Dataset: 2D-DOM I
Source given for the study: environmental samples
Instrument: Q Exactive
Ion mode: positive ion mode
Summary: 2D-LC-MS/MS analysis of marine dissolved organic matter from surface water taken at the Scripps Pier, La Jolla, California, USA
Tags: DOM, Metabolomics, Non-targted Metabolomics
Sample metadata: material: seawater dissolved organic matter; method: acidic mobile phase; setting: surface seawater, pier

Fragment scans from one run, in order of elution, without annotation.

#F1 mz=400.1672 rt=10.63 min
m/z 109.102 : 7 | 129.071 : 6 | 133.920 : 6 | 207.118 : 8 | 298.072 : 6 | 311.294 : 41 | 355.109 : 100 | 378.680 : 6 | 396.213 : 7.

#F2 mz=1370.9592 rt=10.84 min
m/z 155.193 : 3 | 192.885 : 3 | 263.907 : 3 | 266.305 : 3 | 304.005 : 3 | 327.078 : 3 | 349.879 : 3 | 383.140 : 23 | 384.146 : 4 | 406.254 : 3 | 439.203 : 49 | 440.207 : 24 | 495.266 : 100 | 495.730 : 3 | 496.269 : 46 | 551.329 : 41 | 552.332 : 28 | 607.391 : 34 | 608.395 : 27 | 663.454 : 54 | 664.459 : 45 | 708.510 : 4 | 709.514 : 4 | 1040.145 : 3 | 1161.201 : 3.

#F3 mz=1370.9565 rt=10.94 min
m/z 327.076 : 5 | 383.141 : 19 | 439.203 : 49 | 495.266 : 100 | 551.329 : 51 | 607.391 : 51 | 663.454 : 73 | 708.511 : 7.

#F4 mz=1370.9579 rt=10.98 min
m/z 327.077 : 5 | 383.141 : 21 | 439.203 : 50 | 495.266 : 100 | 551.329 : 50 | 607.391 : 49 | 663.454 : 72 | 708.512 : 7.

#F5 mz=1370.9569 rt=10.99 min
m/z 327.078 : 5 | 383.141 : 20 | 439.203 : 54 | 495.266 : 100 | 551.329 : 45 | 607.391 : 42 | 663.454 : 63 | 708.512 : 6.

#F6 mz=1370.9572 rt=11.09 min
m/z 327.078 : 5 | 383.141 : 19 | 383.187 : 2 | 439.203 : 50 | 495.266 : 100 | 551.329 : 47 | 607.391 : 58 | 663.454 : 88 | 708.512 : 8.

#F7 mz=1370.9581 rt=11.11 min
m/z 149.106 : 2 | 197.181 : 2 | 327.078 : 4 | 383.141 : 17 | 439.203 : 50 | 495.266 : 100 | 551.329 : 49 | 607.391 : 51 | 612.481 : 2 | 663.453 : 83 | 708.511 : 5 | 926.187 : 2 | 927.084 : 2 | 1125.035 : 2 | 1141.531 : 2.

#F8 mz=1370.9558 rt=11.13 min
m/z 91.944 : 8 | 94.082 : 3 | 266.305 : 4 | 327.078 : 7 | 383.142 : 21 | 404.275 : 5 | 439.204 : 47 | 495.266 : 91 | 551.328 : 47 | 607.391 : 61 | 663.453 : 100 | 708.514 : 12 | 833.087 : 4.

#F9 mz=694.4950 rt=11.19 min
m/z 83.969 : 2 | 246.964 : 2 | 263.984 : 2 | 307.263 : 5 | 310.723 : 3 | 327.077 : 15 | 336.830 : 3 | 383.141 : 28 | 439.204 : 51 | 495.266 : 100 | 551.329 : 51 | 607.391 : 54 | 663.453 : 34.

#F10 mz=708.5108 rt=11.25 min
m/z 91.057 : 2 | 223.063 : 1 | 301.057 : 1 | 327.078 : 14 | 357.068 : 2 | 383.141 : 29 | 439.203 : 55 | 495.266 : 100 | 551.329 : 47 | 607.391 : 49 | 663.454 : 35.

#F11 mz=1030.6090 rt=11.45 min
m/z 129.066 : 4 | 130.974 : 4 | 181.050 : 12 | 209.118 : 33 | 219.103 : 4 | 237.112 : 100 | 239.294 : 5 | 293.174 : 27 | 341.915 : 4 | 430.096 : 5 | 908.384 : 4.

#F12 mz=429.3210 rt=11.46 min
m/z 83.086 : 4 | 91.058 : 11 | 97.102 : 4 | 111.117 : 2 | 114.074 : 2 | 135.116 : 2 | 153.003 : 12 | 155.019 : 13 | 167.056 : 8 | 171.014 : 100 | 178.036 : 3 | 179.055 : 9 | 194.030 : 10 | 197.066 : 51 | 220.082 : 5 | 338.341 : 3 | 342.997 : 2 | 359.028 : 20 | 411.311 : 3 | 429.321 : 22.
